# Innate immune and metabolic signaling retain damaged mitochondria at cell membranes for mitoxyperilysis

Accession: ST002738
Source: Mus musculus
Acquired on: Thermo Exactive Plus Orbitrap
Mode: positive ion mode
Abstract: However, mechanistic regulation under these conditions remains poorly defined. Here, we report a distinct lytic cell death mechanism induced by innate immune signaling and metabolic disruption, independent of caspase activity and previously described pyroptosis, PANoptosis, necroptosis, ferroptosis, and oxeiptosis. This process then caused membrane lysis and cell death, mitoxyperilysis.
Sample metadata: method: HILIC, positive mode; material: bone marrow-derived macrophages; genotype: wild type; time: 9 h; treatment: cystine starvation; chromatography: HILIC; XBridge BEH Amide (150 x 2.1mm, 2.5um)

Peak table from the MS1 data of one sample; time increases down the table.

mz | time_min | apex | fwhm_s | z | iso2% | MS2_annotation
138.043 | 11.83 | 6.7e6 | 23 | 1 | - |
137.046 | 11.87 | 5.0e8 | 23 | 1 | - |
180.159 | 11.87 | 4.6e6 | 410 | - | - |
302.304 | 11.91 | 4.0e6 | 24 | 1 | - |
248.221 | 11.99 | 2.2e7 | 12 | 1 | - | C13H30NO3+
404.141 | 12.06 | 2.0e7 | 9 | 1 | - |
159.027 | 12.06 | 1.5e7 | 12 | 1 | - |
89.060 | 12.10 | 1.1e7 | 503 | 1 | - |
101.096 | 12.10 | 3.1e6 | 398 | 1 | - | C6H13O+
285.216 | 12.18 | 4.3e6 | 9 | 1 | - |
279.169 | 12.22 | 7.9e6 | 16 | 1 | - |
142.159 | 12.22 | 5.0e6 | 12 | - | - | C9H20N+
263.096 | 12.26 | 3.4e6 | 16 | 1 | - |
268.103 | 12.30 | 1.4e9 | 23 | 1 | 1 | C10H13N5O4 [M+H]+
136.062 | 12.30 | 8.0e7 | 26 | 1 | - |
269.101 | 12.30 | 2.1e7 | 26 | 1 | 6 |
160.133 | 12.30 | 1.4e7 | 12 | 1 | - |
290.085 | 12.30 | 9.7e6 | 9 | - | - |
266.088 | 12.30 | 7.9e6 | 26 | 1 | - |
284.098 | 12.30 | 7.5e6 | 26 | 1 | - | C10H14N5O5+
114.066 | 12.34 | 7.1e7 | 21 | 1 | - | C4H8N3O+
170.129 | 12.34 | 5.5e6 | 35 | - | - | C8H16N3O+
146.117 | 12.65 | 9.6e6 | 12 | 1 | - | C7H16NO2+
102.128 | 12.70 | 4.9e6 | 71 | 1 | - | C6H16N+
153.041 | 12.70 | 4.5e6 | 19 | - | - |
361.273 | 12.70 | 4.2e6 | 10 | 1 | - | C23H37O3+
155.974 | 12.74 | 3.5e6 | 10 | - | - |
220.118 | 12.77 | 3.0e7 | 29 | 1 | 1 | pantothenic acid, C9H17NO5 [M+H]+
171.149 | 12.81 | 4.6e8 | 12 | 1 | - | C9H19N2O+
154.122 | 12.81 | 1.3e7 | 12 | 1 | - | C9H16NO+
377.266 | 12.81 | 6.6e6 | 7 | 1 | 30 |
265.178 | 12.81 | 4.3e6 | 12 | 1 | 30 |
172.146 | 12.81 | 3.2e6 | 12 | 1 | - |
583.323 | 12.85 | 5.6e6 | 10 | 1 | - |
198.087 | 12.93 | 4.4e6 | 21 | 1 | - | C8H12N3O3+
100.112 | 12.97 | 1.0e7 | 12 | 1 | - | C6H14N+
274.091 | 12.97 | 4.6e6 | 14 | 1 | - | C11H16NO7+
112.050 | 13.01 | 7.6e6 | 29 | - | - |
300.277 | 13.05 | 2.5e7 | 12 | 2 | - |
599.547 | 13.05 | 4.4e6 | 12 | 1 | 7 |
129.102 | 13.09 | 3.4e6 | 14 | 1 | - | C6H13N2O+
158.154 | 13.25 | 2.8e7 | 9 | 1 | - |
173.165 | 13.25 | 1.6e7 | 12 | 1 | - |
342.176 | 13.29 | 4.9e6 | 28 | - | - |
118.122 | 13.37 | 1.1e8 | 9 | 1 | - |
246.169 | 13.37 | 2.0e7 | 14 | 1 | 1 |
86.096 | 13.37 | 3.3e6 | 12 | - | - |
202.180 | 13.41 | 6.9e7 | 12 | 1 | - | 4-Hydroxy-1-(2-hydroxyethyl)-2,2,6,6-tetramethylpiperidine, C11H23NO2 [M+H]+
199.180 | 13.45 | 1.3e7 | 9 | 1 | - |
245.185 | 13.45 | 6.7e6 | 26 | - | - |
215.175 | 13.45 | 3.9e6 | 9 | - | - | C11H23N2O2+
183.149 | 13.49 | 5.6e6 | 9 | 1 | - |
138.127 | 13.49 | 3.3e6 | 12 | 1 | - |
185.165 | 13.52 | 6.7e7 | 9 | 1 | - | C10H21N2O+
269.087 | 13.60 | 7.8e7 | 30 | 1 | 1 |
137.046 | 13.64 | 8.1e8 | 30 | 1 | - |
327.140 | 13.64 | 2.4e7 | 19 | 1 | - |
138.043 | 13.64 | 1.2e7 | 30 | 1 | - |
537.168 | 13.64 | 3.9e6 | 12 | 1 | - |
678.900 | 13.68 | 3.6e6 | 12 | 2 | - |
104.107 | 13.80 | 6.2e8 | 14 | 1 | - |
105.110 | 13.80 | 3.4e7 | 14 | 1 | - |
329.148 | 13.80 | 1.3e7 | 14 | 1 | 2 |
243.183 | 13.80 | 6.8e6 | 10 | - | - |
143.118 | 13.88 | 7.3e6 | 10 | 1 | - | C7H15N2O+
152.057 | 13.88 | 5.1e6 | 12 | 1 | - | C5H6N5O+
713.064 | 13.88 | 3.3e6 | 91 | 1 | 83 |
338.049 | 13.92 | 7.9e6 | 103 | - | - |
336.052 | 13.92 | 4.1e6 | 134 | - | - |
90.091 | 13.96 | 2.4e7 | 10 | - | - |
340.046 | 13.96 | 6.2e6 | 101 | - | - |
177.043 | 13.96 | 3.7e6 | 92 | - | - |
179.040 | 14.00 | 3.6e6 | 101 | - | - |
295.164 | 14.04 | 7.4e6 | 14 | 1 | - | C15H23N2O4+
120.102 | 14.04 | 3.5e6 | 12 | - | - |
232.154 | 14.04 | 3.2e6 | 21 | 1 | - |
699.242 | 14.12 | 8.6e6 | 12 | 1 | 9 | C27H43N2O19+
137.071 | 14.12 | 6.3e6 | 9 | - | - | C7H9N2O+
334.112 | 14.12 | 4.2e6 | 12 | 1 | - |
302.195 | 14.16 | 5.8e6 | 9 | 1 | - |
188.070 | 14.20 | 2.0e8 | 14 | 1 | 1 |
74.096 | 14.20 | 3.3e7 | 39 | 1 | - |
146.060 | 14.20 | 9.8e6 | 11 | 1 | - |
159.092 | 14.20 | 6.0e6 | 14 | 1 | - |
144.081 | 14.20 | 4.8e6 | 14 | 1 | - |
132.081 | 14.20 | 3.4e6 | 14 | 1 | - |
205.097 | 14.23 | 1.0e8 | 14 | 1 | 1 | C11H13N2O2+
231.170 | 14.23 | 1.6e7 | 11 | 1 | - | C11H23N2O3+
174.058 | 14.23 | 1.2e7 | 27 | 1 | 4 | C7H12NO2S+
103.054 | 14.23 | 1.2e7 | 9 | 1 | - |
192.069 | 14.23 | 4.6e6 | 30 | 1 | 4 | C7H14NO3S+
166.086 | 14.27 | 7.2e8 | 14 | 1 | - | C9H12NO2+
120.081 | 14.27 | 7.1e8 | 16 | 1 | - | C8H10N+
131.049 | 14.27 | 1.4e7 | 14 | 1 | - | C9H7O+
149.060 | 14.27 | 1.4e7 | 14 | 1 | - |
118.065 | 14.27 | 7.9e6 | 16 | 1 | 3 |
366.138 | 14.39 | 2.9e7 | 14 | 1 | 2 | C14H24NO10+
274.091 | 14.39 | 5.4e6 | 18 | 1 | - | C11H16NO7+
295.164 | 14.39 | 4.8e6 | 11 | - | - |
759.926 | 14.39 | 4.5e6 | 9 | 2 | - |
204.086 | 14.42 | 8.7e6 | 11 | 1 | - | C8H14NO5+
186.076 | 14.42 | 4.8e6 | 11 | 1 | - |
132.102 | 14.46 | 5.6e8 | 11 | 1 | - |
86.096 | 14.46 | 2.8e8 | 11 | 1 | - | C5H12N+
265.111 | 14.46 | 5.5e7 | 9 | 1 | 5 | C12H17N4OS+
122.071 | 14.46 | 2.5e7 | 9 | 1 | - | C6H8N3+
87.100 | 14.46 | 1.5e7 | 11 | 1 | 2 |
144.048 | 14.46 | 1.1e7 | 9 | 1 | - |
146.165 | 14.46 | 1.0e7 | 23 | 1 | - |
138.055 | 14.46 | 6.3e6 | 11 | 1 | - | C7H8NO2+
112.050 | 14.50 | 8.0e7 | 20 | 1 | 1 |
218.138 | 14.50 | 4.9e7 | 9 | 1 | - |
244.092 | 14.50 | 2.8e7 | 20 | 1 | 1 |
699.243 | 14.54 | 8.0e6 | 12 | 1 | 9 |
358.978 | 14.58 | 3.7e6 | 9 | - | - |
112.896 | 14.65 | 9.8e7 | 12 | - | - |
114.893 | 14.65 | 4.8e7 | 12 | - | - |
201.088 | 14.65 | 1.3e7 | 10 | 1 | 7 |
262.757 | 14.65 | 9.3e6 | 10 | - | - |
336.690 | 14.65 | 8.4e6 | 10 | - | - |
260.760 | 14.65 | 7.2e6 | 10 | - | - |
338.687 | 14.65 | 5.6e6 | 10 | - | - |
186.828 | 14.65 | 5.4e6 | 12 | - | - |
334.692 | 14.65 | 5.3e6 | 10 | - | - |
116.891 | 14.65 | 5.1e6 | 12 | - | - |
264.755 | 14.65 | 4.2e6 | 10 | - | - |
188.825 | 14.65 | 3.9e6 | 10 | - | - |
132.102 | 14.81 | 2.9e8 | 9 | 1 | - |
86.096 | 14.81 | 1.9e8 | 9 | 1 | - | C5H12N+
204.086 | 14.81 | 1.1e7 | 9 | 1 | - | C8H14NO5+
138.055 | 14.81 | 9.3e6 | 9 | 1 | - | C7H8NO2+
186.076 | 14.81 | 5.9e6 | 9 | - | - | C8H12NO4+
338.049 | 14.81 | 5.6e6 | 7 | - | - |
229.154 | 14.81 | 4.8e6 | 12 | 1 | - |
69.070 | 14.81 | 4.1e6 | 9 | - | - |
174.058 | 14.81 | 3.7e6 | 12 | 1 | - | C7H12NO2S+
152.057 | 14.85 | 3.8e7 | 7 | 1 | - | C5H6N5O+
218.138 | 14.85 | 3.3e7 | 9 | 1 | - |
284.098 | 14.85 | 2.0e7 | 7 | 1 | - | C10H14N5O5+
131.118 | 14.89 | 2.1e7 | 9 | - | - |
430.695 | 14.96 | 1.8e7 | 23 | - | - |
432.692 | 14.96 | 1.7e7 | 23 | - | - |
490.651 | 14.96 | 1.1e7 | 20 | - | - |
488.654 | 14.96 | 9.0e6 | 23 | - | - |
434.690 | 14.96 | 9.0e6 | 23 | - | - |
428.698 | 14.96 | 8.5e6 | 23 | - | - |
492.648 | 14.96 | 6.8e6 | 20 | - | - |
606.568 | 14.96 | 6.7e6 | 20 | - | - |
608.565 | 14.96 | 5.5e6 | 20 | - | - |
664.526 | 14.96 | 4.9e6 | 20 | - | - |
604.571 | 14.96 | 4.7e6 | 20 | - | - |
666.523 | 14.96 | 4.4e6 | 20 | - | - |
782.439 | 14.96 | 3.9e6 | 20 | - | - |
610.561 | 14.96 | 3.3e6 | 20 | - | - |
784.436 | 14.96 | 3.3e6 | 20 | 1 | - |
780.442 | 14.96 | 3.3e6 | 20 | 1 | - |
146.165 | 15.00 | 2.2e7 | 14 | 1 | - | spermidine, C7H19N3 [M+H]+
129.138 | 15.00 | 6.4e6 | 14 | 1 | - |
203.223 | 15.04 | 1.0e7 | 16 | 1 | - |
486.657 | 15.12 | 3.6e6 | 20 | - | - |
196.865 | 15.16 | 2.7e7 | 23 | - | - |
198.862 | 15.16 | 2.7e7 | 23 | - | - |
314.778 | 15.16 | 2.3e7 | 23 | - | - |
316.775 | 15.16 | 1.5e7 | 23 | - | - |
312.781 | 15.16 | 1.4e7 | 23 | - | - |
372.737 | 15.16 | 1.1e7 | 23 | - | - |
200.859 | 15.16 | 8.8e6 | 23 | - | - |
374.734 | 15.16 | 8.3e6 | 23 | - | - |
370.740 | 15.16 | 4.9e6 | 23 | - | - |
318.772 | 15.16 | 4.8e6 | 23 | - | - |
548.610 | 15.16 | 3.6e6 | 23 | - | - |
376.731 | 15.16 | 3.5e6 | 23 | - | - |
80.948 | 15.19 | 2.1e8 | 25 | - | - |
82.945 | 15.19 | 7.5e7 | 25 | - | - |
256.820 | 15.19 | 2.6e7 | 23 | - | - |
254.823 | 15.19 | 2.0e7 | 23 | - | - |
258.817 | 15.19 | 1.3e7 | 23 | - | - |
138.906 | 15.19 | 9.0e6 | 23 | - | - |
512.699 | 15.19 | 7.6e6 | 11 | - | - |
514.696 | 15.19 | 7.4e6 | 16 | - | - |
140.903 | 15.19 | 6.2e6 | 25 | - | - |
572.654 | 15.19 | 5.2e6 | 11 | - | - |
630.612 | 15.19 | 4.6e6 | 11 | - | - |
570.657 | 15.19 | 4.6e6 | 11 | - | - |
516.693 | 15.19 | 4.1e6 | 11 | - | - |
628.615 | 15.19 | 3.8e6 | 9 | - | - |
632.609 | 15.19 | 3.4e6 | 11 | - | - |
574.651 | 15.19 | 3.3e6 | 11 | - | - |
220.909 | 15.23 | 7.6e7 | 9 | 1 | 65 |
396.781 | 15.23 | 1.9e7 | 9 | - | - |
338.823 | 15.23 | 1.8e7 | 9 | 1 | 47 |
280.864 | 15.23 | 1.6e7 | 9 | - | - |
278.867 | 15.23 | 1.6e7 | 9 | - | - |
454.740 | 15.23 | 1.3e7 | 9 | - | - |
336.826 | 15.23 | 1.3e7 | 9 | 1 | - |
398.778 | 15.23 | 1.2e7 | 9 | 1 | 30 |
394.784 | 15.23 | 1.2e7 | 9 | - | - |
456.737 | 15.23 | 1.0e7 | 9 | - | - |
224.903 | 15.23 | 8.1e6 | 9 | - | - |
452.743 | 15.23 | 6.5e6 | 9 | - | - |
282.861 | 15.23 | 5.4e6 | 7 | - | - |
458.734 | 15.23 | 4.4e6 | 9 | - | - |
510.702 | 15.23 | 3.7e6 | 11 | - | - |
244.953 | 15.27 | 1.7e8 | 11 | 1 | 33 |
140.068 | 15.27 | 5.8e7 | 7 | 1 | - |
302.912 | 15.27 | 1.8e7 | 9 | - | - |
420.826 | 15.27 | 1.7e7 | 7 | - | - |
362.867 | 15.27 | 1.4e7 | 7 | - | - |
418.829 | 15.27 | 1.4e7 | 7 | - | - |
360.870 | 15.27 | 1.4e7 | 7 | - | - |
384.914 | 15.27 | 1.4e7 | 9 | - | - |
442.873 | 15.27 | 1.3e7 | 9 | - | - |
304.909 | 15.27 | 1.2e7 | 9 | - | - |
162.951 | 15.27 | 1.0e7 | 11 | - | - |
386.912 | 15.27 | 9.3e6 | 9 | - | - |
502.829 | 15.27 | 9.2e6 | 7 | - | - |
422.823 | 15.27 | 8.4e6 | 7 | - | - |
230.938 | 15.27 | 5.9e6 | 9 | - | - |
526.874 | 15.27 | 5.2e6 | 9 | - | - |
524.876 | 15.27 | 4.9e6 | 9 | - | - |
364.864 | 15.27 | 4.6e6 | 7 | - | - |
408.959 | 15.30 | 4.2e7 | 13 | 1 | 33 |
326.956 | 15.30 | 1.8e7 | 11 | 1 | 33 |
466.918 | 15.30 | 1.3e7 | 9 | 1 | 62 |
548.921 | 15.30 | 1.0e7 | 9 | 1 | 64 |
630.923 | 15.30 | 1.0e7 | 7 | - | - |
254.982 | 15.30 | 8.8e6 | 22 | - | - |
712.925 | 15.30 | 8.4e6 | 7 | - | - |
632.920 | 15.30 | 5.7e6 | 7 | - | - |
194.022 | 15.30 | 5.4e6 | 16 | 1 | 4 |
714.922 | 15.30 | 4.6e6 | 7 | - | - |
796.925 | 15.30 | 3.8e6 | 7 | - | - |
490.962 | 15.34 | 3.8e7 | 13 | 1 | 28 |
572.965 | 15.34 | 2.6e7 | 16 | 1 | 28 |
654.967 | 15.34 | 1.7e7 | 16 | - | - |
736.970 | 15.34 | 1.3e7 | 16 | 1 | 31 |
656.964 | 15.34 | 4.9e6 | 16 | - | - |
818.973 | 15.38 | 1.3e7 | 16 | 1 | 28 |
830.995 | 15.38 | 4.1e6 | 13 | 1 | 7 |
789.993 | 15.38 | 3.9e6 | 13 | 2 | - |
748.991 | 15.38 | 3.4e6 | 16 | 1 | - |
871.995 | 15.42 | 3.2e6 | 16 | 2 | - |
226.105 | 15.45 | 1.1e7 | 11 | 1 | - |
187.998 | 15.45 | 7.6e6 | 20 | - | - |
802.015 | 15.45 | 5.5e6 | 18 | 1 | - |
720.013 | 15.45 | 3.4e6 | 14 | 1 | - |
843.016 | 15.49 | 3.4e7 | 18 | 1 | 6 |
308.107 | 15.49 | 5.3e6 | 11 | - | - |
884.018 | 15.49 | 3.9e6 | 16 | 1 | - |
162.050 | 15.57 | 6.2e7 | 13 | 1 | - |
326.055 | 15.57 | 4.2e7 | 11 | 1 | - |
572.064 | 15.57 | 1.3e7 | 11 | 1 | 4 |
490.062 | 15.57 | 1.3e7 | 11 | 1 | 2 |
408.058 | 15.57 | 8.8e6 | 11 | 1 | - |
244.053 | 15.57 | 7.1e6 | 11 | 1 | - |
654.067 | 15.57 | 6.7e6 | 13 | 1 | - |
736.069 | 15.57 | 4.8e6 | 11 | 1 | - |
390.050 | 15.57 | 4.5e6 | 18 | - | - |
818.072 | 15.57 | 3.1e6 | 13 | 1 | - |
226.045 | 15.60 | 1.1e7 | 16 | 1 | - |
169.986 | 15.64 | 2.1e8 | 9 | 1 | 4 |
333.991 | 15.64 | 9.8e7 | 11 | 1 | 4 |
148.004 | 15.64 | 5.8e7 | 9 | 1 | 5 |
580.000 | 15.64 | 5.4e7 | 11 | 1 | 4 |
251.988 | 15.64 | 5.0e7 | 9 | 1 | 4 |
497.997 | 15.64 | 4.6e7 | 11 | 1 | 4 |
415.994 | 15.64 | 4.4e7 | 9 | 1 | 4 |
662.002 | 15.64 | 2.5e7 | 11 | 1 | 2 |
644.993 | 15.64 | 2.1e7 | 9 | 1 | - |
316.981 | 15.64 | 1.8e7 | 9 | - | - |
398.984 | 15.64 | 1.8e7 | 9 | - | - |
744.005 | 15.64 | 1.7e7 | 11 | 1 | 3 |
562.990 | 15.64 | 1.6e7 | 9 | - | - |
480.988 | 15.64 | 1.4e7 | 9 | - | - |
826.007 | 15.64 | 1.2e7 | 11 | 1 | - |
726.995 | 15.64 | 9.2e6 | 9 | - | - |
808.998 | 15.64 | 7.2e6 | 9 | - | - |
391.049 | 15.64 | 6.2e6 | 9 | 1 | - |
637.057 | 15.64 | 5.4e6 | 11 | 1 | - |
309.046 | 15.64 | 4.0e6 | 9 | - | - |
891.001 | 15.64 | 3.6e6 | 9 | - | - |
555.054 | 15.64 | 3.5e6 | 9 | - | - |
473.052 | 15.64 | 3.5e6 | 9 | - | - |
205.068 | 15.71 | 2.7e7 | 9 | 1 | - |
226.105 | 15.75 | 2.6e7 | 9 | 1 | - |
308.107 | 15.75 | 1.1e7 | 9 | 1 | - |
204.123 | 15.75 | 6.7e6 | 9 | - | - |
167.031 | 15.75 | 5.4e6 | 9 | - | - |
160.034 | 15.79 | 1.3e7 | 11 | 1 | - |
324.040 | 15.79 | 1.0e7 | 9 | 1 | - |
818.973 | 15.79 | 4.4e6 | 29 | 1 | 32 |
570.048 | 15.79 | 3.6e6 | 11 | - | - |
599.014 | 15.83 | 3.6e6 | 29 | - | - |
243.095 | 15.90 | 6.1e6 | 11 | 1 | - |
844.019 | 15.94 | 1.1e7 | 27 | 1 | 4 |
187.998 | 15.94 | 7.7e6 | 36 | 1 | - |
720.013 | 15.94 | 5.9e6 | 27 | 2 | - |
884.520 | 15.98 | 3.8e6 | 27 | 1 | - |
515.007 | 16.02 | 1.9e8 | 29 | 1 | 3 |
433.004 | 16.02 | 1.9e8 | 34 | 1 | 2 |
597.010 | 16.02 | 1.0e8 | 29 | 1 | - |
802.517 | 16.02 | 3.9e6 | 27 | 1 | - |
268.998 | 16.05 | 5.4e8 | 56 | 1 | 1 |
186.995 | 16.05 | 1.7e8 | 56 | - | - |
351.000 | 16.05 | 1.1e8 | 56 | 1 | 2 |
679.011 | 16.05 | 8.0e7 | 29 | 1 | 4 |
761.013 | 16.05 | 5.9e7 | 29 | 1 | - |
843.016 | 16.05 | 5.0e7 | 27 | - | - |
802.015 | 16.05 | 9.9e6 | 27 | 1 | - |
884.018 | 16.05 | 7.6e6 | 27 | - | - |
843.517 | 16.05 | 3.4e6 | 27 | 1 | - |
183.099 | 16.09 | 3.5e6 | 195 | - | - |
809.051 | 16.13 | 3.4e6 | 18 | - | - |
776.088 | 16.16 | 4.8e6 | 18 | 1 | - |
858.091 | 16.16 | 3.2e6 | 9 | - | - |
447.075 | 16.20 | 1.1e8 | 13 | 1 | 4 |
529.078 | 16.20 | 6.5e7 | 13 | 1 | 4 |
611.080 | 16.20 | 6.0e7 | 15 | 1 | 3 |
693.082 | 16.20 | 4.9e7 | 18 | 1 | 3 |
741.120 | 16.20 | 5.1e6 | 13 | 2 | - |
782.121 | 16.20 | 4.9e6 | 13 | 1 | - |
864.123 | 16.20 | 3.8e6 | 13 | 1 | - |
823.123 | 16.20 | 3.7e6 | 13 | 2 | - |
261.087 | 16.24 | 1.8e9 | 11 | 1 | 4 | C8H18N2O4S [M+Na]+
283.069 | 16.24 | 5.2e8 | 11 | 1 | 4 |
365.072 | 16.24 | 1.4e8 | 13 | 1 | 5 |
499.186 | 16.24 | 1.1e8 | 9 | 1 | 9 |
543.150 | 16.24 | 9.3e7 | 9 | 1 | 7 |
239.105 | 16.24 | 8.2e7 | 11 | 1 | 4 | 4-(2-Hydroxyethyl)-1-piperazineethanesulfonic acid, C8H18N2O4S [M+H]+
625.151 | 16.24 | 6.9e7 | 9 | 1 | 6 |
521.168 | 16.24 | 6.4e7 | 9 | 1 | 9 |
707.154 | 16.24 | 5.3e7 | 11 | 1 | 7 |
803.228 | 16.24 | 3.8e7 | 9 | 1 | 8 |
789.156 | 16.24 | 3.6e7 | 11 | 1 | 5 |
871.159 | 16.24 | 2.4e7 | 13 | 1 | 7 |
885.231 | 16.24 | 2.1e7 | 9 | 1 | 12 |
781.246 | 16.24 | 1.9e7 | 9 | - | - |
759.264 | 16.24 | 1.4e7 | 9 | - | - |
262.087 | 16.24 | 9.4e6 | 9 | - | - |
666.153 | 16.24 | 8.8e6 | 9 | 2 | - |
748.154 | 16.24 | 8.2e6 | 9 | 1 | - |
423.212 | 16.24 | 7.6e6 | 9 | 1 | - |
302.114 | 16.24 | 5.8e6 | 11 | 1 | - |
659.118 | 16.24 | 5.7e6 | 13 | 1 | - |
755.190 | 16.24 | 5.6e6 | 9 | 2 | - |
714.190 | 16.24 | 5.6e6 | 9 | 2 | - |
796.192 | 16.24 | 5.2e6 | 9 | 2 | - |
543.652 | 16.24 | 5.0e6 | 9 | - | - |
837.193 | 16.24 | 5.0e6 | 9 | 1 | - |
878.195 | 16.24 | 5.0e6 | 9 | 1 | - |
700.118 | 16.24 | 4.9e6 | 13 | 2 | - |
618.116 | 16.24 | 4.6e6 | 11 | 2 | - |
830.159 | 16.24 | 4.5e6 | 9 | 2 | - |
584.151 | 16.24 | 3.8e6 | 9 | 2 | - |
748.656 | 16.24 | 3.6e6 | 9 | 2 | - |
789.658 | 16.24 | 3.6e6 | 9 | - | - |
625.653 | 16.24 | 3.2e6 | 9 | - | - |
477.204 | 16.24 | 3.1e6 | 9 | - | - |
262.085 | 16.27 | 1.1e7 | 11 | - | - |
341.027 | 16.27 | 3.9e6 | 11 | - | - |
423.031 | 16.27 | 3.8e6 | 13 | - | - |
775.085 | 16.31 | 2.8e7 | 18 | - | - |
857.087 | 16.31 | 1.5e7 | 9 | - | - |
734.085 | 16.31 | 3.9e6 | 9 | 2 | - |
816.087 | 16.31 | 3.6e6 | 9 | 2 | - |
490.962 | 16.42 | 4.6e6 | 65 | 1 | - |
408.959 | 16.42 | 4.6e6 | 45 | 1 | - |
572.965 | 16.42 | 3.9e6 | 45 | - | - |
244.953 | 16.46 | 1.1e7 | 68 | 1 | 33 |
802.015 | 16.46 | 1.0e7 | 43 | - | - |
219.071 | 16.46 | 3.8e6 | 9 | - | - |
185.115 | 16.50 | 3.2e8 | 207 | 1 | - |
884.018 | 16.57 | 8.2e6 | 41 | - | - |
802.517 | 16.57 | 4.2e6 | 43 | - | - |
843.517 | 16.57 | 4.2e6 | 43 | 1 | - |
515.007 | 16.61 | 1.9e8 | 173 | 1 | - |
433.003 | 16.61 | 1.9e8 | 180 | - | - |
597.009 | 16.61 | 1.1e8 | 173 | 1 | - |
679.011 | 16.61 | 8.0e7 | 171 | 1 | 4 |
761.013 | 16.61 | 5.9e7 | 167 | - | - |
843.016 | 16.65 | 5.1e7 | 160 | 1 | - |
720.013 | 16.65 | 5.7e6 | 45 | - | - |
761.515 | 16.65 | 3.2e6 | 41 | - | - |
435.008 | 16.69 | 4.2e6 | 178 | 1 | - |
762.017 | 16.76 | 1.1e7 | 167 | - | - |
317.996 | 16.76 | 1.0e7 | 11 | 1 | 5 |
153.991 | 16.76 | 7.5e6 | 11 | - | - |
564.005 | 16.76 | 6.5e6 | 11 | 1 | - |
482.002 | 16.76 | 5.6e6 | 9 | 1 | - |
884.519 | 16.76 | 3.8e6 | 43 | 1 | - |
235.993 | 16.76 | 3.7e6 | 11 | - | - |
399.999 | 16.76 | 3.3e6 | 9 | - | - |
517.011 | 16.80 | 5.4e6 | 173 | - | - |
298.024 | 16.95 | 1.9e7 | 11 | 1 | - |
544.034 | 16.95 | 7.2e6 | 11 | 1 | - |
462.030 | 16.95 | 6.1e6 | 11 | 1 | - |
626.035 | 16.95 | 3.9e6 | 11 | 1 | - |
380.027 | 16.95 | 3.1e6 | 11 | 1 | - |
708.038 | 16.95 | 3.1e6 | 11 | 1 | - |
134.019 | 16.99 | 1.7e7 | 16 | 1 | - |
